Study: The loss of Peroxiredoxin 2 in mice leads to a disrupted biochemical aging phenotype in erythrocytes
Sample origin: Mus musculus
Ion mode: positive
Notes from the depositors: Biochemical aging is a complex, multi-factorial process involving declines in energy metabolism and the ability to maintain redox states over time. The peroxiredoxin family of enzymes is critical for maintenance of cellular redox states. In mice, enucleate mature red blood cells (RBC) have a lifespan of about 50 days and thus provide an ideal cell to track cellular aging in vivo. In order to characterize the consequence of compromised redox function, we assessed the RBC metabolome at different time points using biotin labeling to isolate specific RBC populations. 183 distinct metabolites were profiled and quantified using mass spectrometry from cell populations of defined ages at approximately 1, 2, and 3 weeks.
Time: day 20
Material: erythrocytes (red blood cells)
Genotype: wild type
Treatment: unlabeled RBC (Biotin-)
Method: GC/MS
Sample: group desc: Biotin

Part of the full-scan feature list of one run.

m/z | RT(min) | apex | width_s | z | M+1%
116.2 | 9.17 | 8.5e4 | 2 | - | -
74.1 | 9.17 | 7.2e4 | 3 | - | -
193.2 | 9.17 | 9.8e4 | 3 | - | -
281.1 | 9.17 | 8.7e4 | 6 | - | -
206.3 | 9.18 | 1.1e5 | 2 | - | -
96.0 | 9.20 | 7.0e4 | 2 | - | -
72.2 | 9.20 | 6.7e4 | 2 | - | -
341.1 | 9.22 | 1.6e5 | 2 | 1 | 36
208.1 | 9.22 | 1.2e5 | 4 | - | -
341.2 | 9.22 | 1.8e5 | 2 | 1 | 33
191.1 | 9.25 | 8.8e4 | 2 | - | -
148.1 | 9.25 | 8.2e4 | 1 | - | -
209.1 | 9.27 | 8.3e4 | 2 | - | -
69.0 | 9.29 | 1.1e5 | 3 | - | -
206.2 | 9.29 | 8.1e4 | 2 | - | -
217.7 | 9.30 | 2.3e5 | 2 | - | -
103.8 | 9.30 | 8.9e4 | 2 | - | -
86.2 | 9.30 | 7.8e4 | 3 | - | -
105.2 | 9.30 | 2.6e5 | 1 | - | -
55.2 | 9.30 | 1.9e5 | 1 | - | -
89.0 | 9.30 | 1.1e5 | 1 | - | -
70.1 | 9.30 | 7.7e4 | 1 | - | -
96.0 | 9.30 | 7.3e4 | 1 | - | -
57.1 | 9.30 | 2.7e5 | 1 | - | -
133.2 | 9.30 | 2.2e5 | 2 | - | -
65.1 | 9.30 | 2.0e5 | 1 | - | -
89.9 | 9.30 | 1.9e5 | 2 | - | -
104.2 | 9.30 | 1.8e5 | 1 | - | -
77.1 | 9.30 | 1.7e5 | 2 | - | -
78.1 | 9.30 | 1.6e5 | 1 | - | -
71.1 | 9.30 | 1.4e5 | 1 | - | -
79.2 | 9.30 | 1.0e5 | 1 | - | -
117.0 | 9.30 | 8.9e4 | 1 | - | -
134.1 | 9.30 | 8.9e4 | 1 | - | -
56.2 | 9.30 | 8.8e4 | 2 | - | -
85.2 | 9.30 | 7.6e4 | 1 | - | -
119.0 | 9.30 | 6.8e4 | 2 | - | -
53.1 | 9.30 | 6.5e4 | 1 | - | -
206.6 | 9.32 | 1.6e5 | 2 | - | -
281.1 | 9.33 | 9.1e4 | 2 | - | -
149.1 | 9.35 | 7.0e4 | 3 | - | -
203.2 | 9.35 | 1.1e5 | 2 | - | -
206.2 | 9.35 | 9.6e4 | 2 | - | -
275.3 | 9.35 | 9.2e4 | 2 | - | -
145.3 | 9.35 | 8.0e4 | 2 | - | -
290.8 | 9.35 | 7.3e4 | 2 | - | -
142.2 | 9.35 | 6.6e4 | 2 | - | -
189.2 | 9.36 | 2.4e5 | 1 | - | -
261.2 | 9.36 | 2.2e5 | 1 | 1 | 22
220.8 | 9.36 | 1.9e5 | 2 | - | -
208.1 | 9.36 | 1.7e5 | 2 | - | -
276.4 | 9.36 | 1.7e5 | 2 | - | -
55.0 | 9.36 | 1.4e5 | 2 | - | -
205.2 | 9.36 | 1.4e5 | 1 | - | -
161.1 | 9.36 | 1.3e5 | 1 | - | -
105.1 | 9.36 | 1.3e5 | 1 | - | -
165.2 | 9.36 | 1.3e5 | 2 | - | -
179.2 | 9.36 | 1.2e5 | 1 | 1 | 18
274.6 | 9.36 | 1.1e5 | 1 | - | -
128.1 | 9.36 | 1.1e5 | 1 | - | -
133.1 | 9.36 | 1.0e5 | 2 | - | -
290.4 | 9.36 | 1.0e5 | 1 | - | -
131.1 | 9.36 | 1.0e5 | 2 | - | -
91.1 | 9.36 | 9.7e4 | 1 | - | -
115.2 | 9.36 | 9.6e4 | 1 | - | -
273.6 | 9.36 | 8.6e4 | 1 | - | -
129.1 | 9.36 | 7.5e4 | 1 | - | -
219.7 | 9.36 | 7.1e4 | 1 | - | -
117.2 | 9.36 | 6.8e4 | 2 | - | -
119.1 | 9.36 | 9.1e4 | 2 | - | -
191.1 | 9.36 | 6.9e4 | 5 | - | -
114.5 | 9.36 | 6.8e4 | 1 | - | -
55.2 | 9.37 | 9.5e4 | 2 | - | -
146.5 | 9.42 | 1.5e5 | 3 | - | -
72.3 | 9.42 | 1.0e5 | 1 | - | -
59.1 | 9.42 | 7.3e4 | 2 | - | -
205.6 | 9.42 | 6.9e4 | 2 | - | -
148.2 | 9.42 | 6.5e4 | 4 | - | -
84.1 | 9.42 | 2.1e5 | 1 | - | -
156.0 | 9.42 | 1.1e5 | 1 | - | -
209.1 | 9.42 | 8.5e4 | 4 | - | -
86.2 | 9.43 | 1.4e5 | 2 | - | -
128.3 | 9.47 | 9.4e4 | 1 | - | -
206.3 | 9.47 | 9.0e4 | 2 | - | -
100.0 | 9.47 | 7.1e4 | 1 | - | -
217.2 | 9.47 | 2.0e5 | 1 | 1 | 25
72.3 | 9.47 | 1.2e5 | 2 | - | -
55.2 | 9.47 | 9.3e4 | 1 | - | -
127.9 | 9.47 | 8.1e4 | 1 | - | -
129.2 | 9.47 | 8.9e4 | 2 | - | -
96.1 | 9.49 | 7.2e4 | 3 | - | -
86.2 | 9.51 | 9.1e4 | 2 | - | -
76.6 | 9.51 | 7.0e4 | 2 | - | -
69.1 | 9.52 | 6.7e4 | 4 | - | -
191.2 | 9.53 | 1.0e5 | 3 | - | -
208.1 | 9.54 | 1.3e5 | 9 | - | -
209.1 | 9.55 | 1.3e5 | 4 | - | -
206.3 | 9.56 | 7.4e4 | 2 | - | -
281.0 | 9.56 | 8.9e4 | 2 | - | -
157.3 | 9.56 | 1.0e5 | 1 | - | -
